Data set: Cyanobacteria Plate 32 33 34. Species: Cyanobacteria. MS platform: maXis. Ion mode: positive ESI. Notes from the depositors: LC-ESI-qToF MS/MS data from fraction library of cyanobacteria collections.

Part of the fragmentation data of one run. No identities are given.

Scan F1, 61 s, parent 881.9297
117.091/0.05; 157.102/0.04; 175.134/0.05; 433.277/0.04; 491.319/0.04
535.347/0.05; 549.360/0.06; 563.373/0.04; 607.403/0.04; 651.423/0.04
665.444/0.04; 709.471/0.04; 723.486/0.04; 767.508/0.04; 811.467/0.04
878.288/0.04; 878.622/0.04; 878.957/0.04; 879.445/0.04; 879.941/0.20
880.278/0.36; 881.932/1.00

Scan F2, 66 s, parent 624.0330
269.936/0.02; 289.946/0.02; 290.927/0.02; 310.929/0.02; 329.964/0.02
331.955/0.03; 351.959/0.02; 353.957/0.02; 373.965/0.02; 393.969/0.07
411.986/0.02; 413.975/0.04; 415.972/0.04; 455.989/0.05; 457.981/0.02
475.993/0.05; 477.986/0.04; 540.003/0.15; 541.012/0.03; 558.013/0.05
622.029/1.00; 624.035/0.03

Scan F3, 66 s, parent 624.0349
204.972/0.02; 245.933/0.03; 269.936/0.03; 289.946/0.04; 290.928/0.02
309.948/0.02; 329.960/0.03; 331.955/0.05; 351.961/0.04; 391.978/0.02
393.968/0.07; 413.977/0.04; 415.968/0.03; 455.985/0.03; 475.993/0.06
477.989/0.03; 478.983/0.02; 540.004/0.14; 541.005/0.02; 558.016/0.06
622.029/1.00; 624.034/0.04

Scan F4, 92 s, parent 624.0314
269.932/0.03; 274.932/0.02; 290.924/0.04; 291.937/0.03; 292.923/0.02
311.941/0.03; 329.957/0.03; 331.952/0.07; 333.951/0.03; 352.940/0.03
354.936/0.02; 393.968/0.07; 413.976/0.04; 415.974/0.03; 455.986/0.06
475.994/0.06; 477.989/0.12; 540.005/0.14; 541.005/0.03; 558.015/0.09
622.028/1.00; 624.032/0.02

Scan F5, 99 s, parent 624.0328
267.943/0.02; 269.938/0.03; 274.931/0.02; 289.944/0.03; 290.009/0.02
290.927/0.03; 309.954/0.02; 331.953/0.03; 333.946/0.02; 351.959/0.03
352.938/0.02; 354.939/0.02; 393.971/0.04; 413.977/0.03; 455.987/0.04
475.995/0.05; 477.988/0.06; 496.007/0.02; 540.004/0.13; 558.013/0.04
622.029/1.00; 624.032/0.02

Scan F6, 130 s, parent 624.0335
204.974/0.02; 243.939/0.02; 269.933/0.02; 287.945/0.02; 289.942/0.03
331.953/0.02; 333.948/0.02; 351.965/0.02; 353.952/0.03; 391.972/0.03
393.969/0.05; 413.979/0.03; 415.969/0.03; 455.989/0.04; 457.983/0.03
475.992/0.07; 477.991/0.06; 540.005/0.13; 541.006/0.03; 558.017/0.05
622.029/1.00; 624.030/0.03

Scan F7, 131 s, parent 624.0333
289.943/0.03; 290.930/0.02; 292.916/0.02; 309.953/0.02; 311.947/0.02
331.953/0.03; 349.966/0.03; 351.956/0.02; 373.959/0.03; 393.974/0.05
411.990/0.02; 413.976/0.05; 415.971/0.03; 455.983/0.05; 457.982/0.02
475.993/0.07; 476.997/0.02; 477.986/0.06; 540.006/0.12; 558.017/0.03
622.029/1.00; 624.037/0.03

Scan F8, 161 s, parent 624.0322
125.990/0.02; 208.963/0.02; 245.934/0.02; 287.947/0.03; 309.952/0.02
331.954/0.06; 353.956/0.02; 393.969/0.03; 395.963/0.02; 411.979/0.02
413.977/0.04; 415.970/0.04; 455.988/0.04; 457.982/0.02; 475.992/0.04
477.988/0.08; 540.004/0.15; 541.005/0.02; 558.014/0.07; 602.023/0.02
622.030/1.00; 624.036/0.05

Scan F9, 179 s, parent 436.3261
157.100/0.04; 184.137/0.04; 274.274/0.05; 353.228/0.04; 434.299/0.04
436.326/1.00

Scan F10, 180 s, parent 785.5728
229.148/0.03; 268.153/0.04; 488.288/0.05; 783.557/0.18; 785.573/1.00

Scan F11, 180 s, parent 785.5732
488.300/0.03; 739.571/0.05; 781.608/0.03; 783.560/0.13; 785.573/1.00

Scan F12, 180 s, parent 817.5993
351.214/0.05; 353.217/0.04; 466.318/0.05; 487.244/0.04; 488.297/0.17
489.302/0.07; 585.244/0.04; 817.599/1.00
